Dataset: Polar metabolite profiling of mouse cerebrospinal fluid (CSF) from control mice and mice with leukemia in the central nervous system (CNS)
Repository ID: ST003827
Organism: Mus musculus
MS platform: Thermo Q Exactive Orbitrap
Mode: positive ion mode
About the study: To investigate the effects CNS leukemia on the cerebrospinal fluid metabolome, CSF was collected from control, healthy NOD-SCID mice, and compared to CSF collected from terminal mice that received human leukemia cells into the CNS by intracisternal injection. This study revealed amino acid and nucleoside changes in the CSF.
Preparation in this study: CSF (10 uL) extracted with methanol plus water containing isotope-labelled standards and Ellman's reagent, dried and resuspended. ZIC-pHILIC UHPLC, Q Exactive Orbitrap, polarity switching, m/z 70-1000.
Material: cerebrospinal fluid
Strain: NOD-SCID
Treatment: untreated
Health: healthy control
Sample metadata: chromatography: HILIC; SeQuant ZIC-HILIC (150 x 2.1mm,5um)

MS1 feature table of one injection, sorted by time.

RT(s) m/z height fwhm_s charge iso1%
346 317.097 4.9e5 19 - -
346 344.097 4.7e5 38 - -
346 315.081 3.9e5 16 - -
346 261.060 3.6e5 11 - -
346 403.097 3.5e5 16 - -
346 258.060 3.1e5 16 - -
346 328.113 3.0e5 13 - -
346 328.102 2.7e5 55 - -
346 268.081 2.2e5 22 - -
346 258.108 1.9e5 11 - -
348 124.039 5.8e5 32 - -
348 170.045 5.4e5 19 - -
348 323.086 3.7e5 17 - -
348 285.060 3.1e5 17 - -
348 166.050 2.9e5 32 - -
348 145.061 2.9e5 24 - -
348 308.097 2.7e5 24 - -
348 112.050 2.5e5 22 - -
348 266.086 2.3e5 19 - -
348 142.086 2.3e5 32 - -
348 223.071 2.2e5 33 - -
348 110.060 2.1e5 13 - -
349 264.107 1.2e6 27 - -
349 242.065 1.2e6 14 - -
349 134.081 1.1e6 19 - -
349 156.085 8.9e5 68 - -
349 258.097 7.5e5 27 - -
349 215.055 7.5e5 25 - -
349 233.065 5.2e5 33 - -
349 296.076 4.7e5 14 - -
349 251.095 3.7e5 89 - -
349 419.964 3.1e5 40 - -
349 319.020 2.7e5 19 - -
349 206.066 2.4e5 30 - -
349 240.086 2.0e5 13 - -
349 118.081 1.8e5 10 - -
349 319.113 1.8e5 19 - -
351 286.091 2.2e6 27 1 13
351 153.066 1.8e6 19 - -
351 216.086 1.6e6 29 - -
351 169.060 1.2e6 17 - -
351 334.112 1.1e6 49 - -
351 273.060 8.4e5 24 - -
351 815.935 8.1e5 41 - -
351 313.102 7.1e5 29 - -
351 209.092 5.8e5 35 - -
351 254.065 5.5e5 19 - -
351 359.107 4.8e5 17 - -
351 360.091 4.6e5 19 - -
351 341.097 4.6e5 43 - -
351 140.034 4.6e5 22 - -
351 200.055 4.5e5 27 - -
351 144.076 4.2e5 14 - -
351 163.071 3.9e5 33 - -
351 260.112 3.4e5 65 - -
351 350.124 2.9e5 11 - -
351 208.081 2.9e5 25 - -
351 300.107 2.6e5 27 - -
351 277.102 2.6e5 62 - -
351 233.914 2.4e5 16 - -
351 306.081 2.4e5 29 - -
351 345.081 2.3e5 27 - -
351 215.074 2.3e5 21 - -
351 357.092 2.2e5 25 - -
351 346.113 2.1e5 22 - -
351 197.044 2.1e5 21 - -
351 236.055 2.0e5 13 - -
351 263.095 1.9e5 44 - -
351 375.091 1.8e5 16 - -
353 187.071 2.0e6 21 1 9
353 136.087 1.3e6 16 - -
353 116.070 1.1e6 25 - -
353 106.086 6.9e5 17 - -
353 318.117 4.5e5 60 - -
353 192.149 2.8e5 27 - -
353 193.060 2.8e5 17 - -
353 181.060 2.5e5 29 - -
353 353.126 1.9e5 10 - -
354 139.123 9.1e5 11 - -
354 180.145 2.5e5 22 - -
354 235.912 2.0e5 13 - -
356 138.116 1.1e6 22 - -
356 118.090 3.8e5 21 - -
356 263.159 3.5e5 19 - -
356 374.106 3.3e5 84 - -
356 250.118 3.0e5 24 - -
356 295.034 2.7e5 14 - -
356 127.072 2.5e5 13 - -
357 333.212 7.0e5 21 - -
357 362.079 4.6e5 44 - -
357 157.049 3.7e5 43 - -
357 186.089 3.1e5 84 - -
357 138.122 2.2e5 13 - -
357 224.112 2.2e5 14 - -
359 90.091 2.0e6 16 - -
359 193.097 1.1e6 22 - -
359 150.076 8.2e5 33 - -
359 175.071 4.7e5 16 - -
359 118.082 4.5e5 17 - -
359 284.160 3.9e5 22 - -
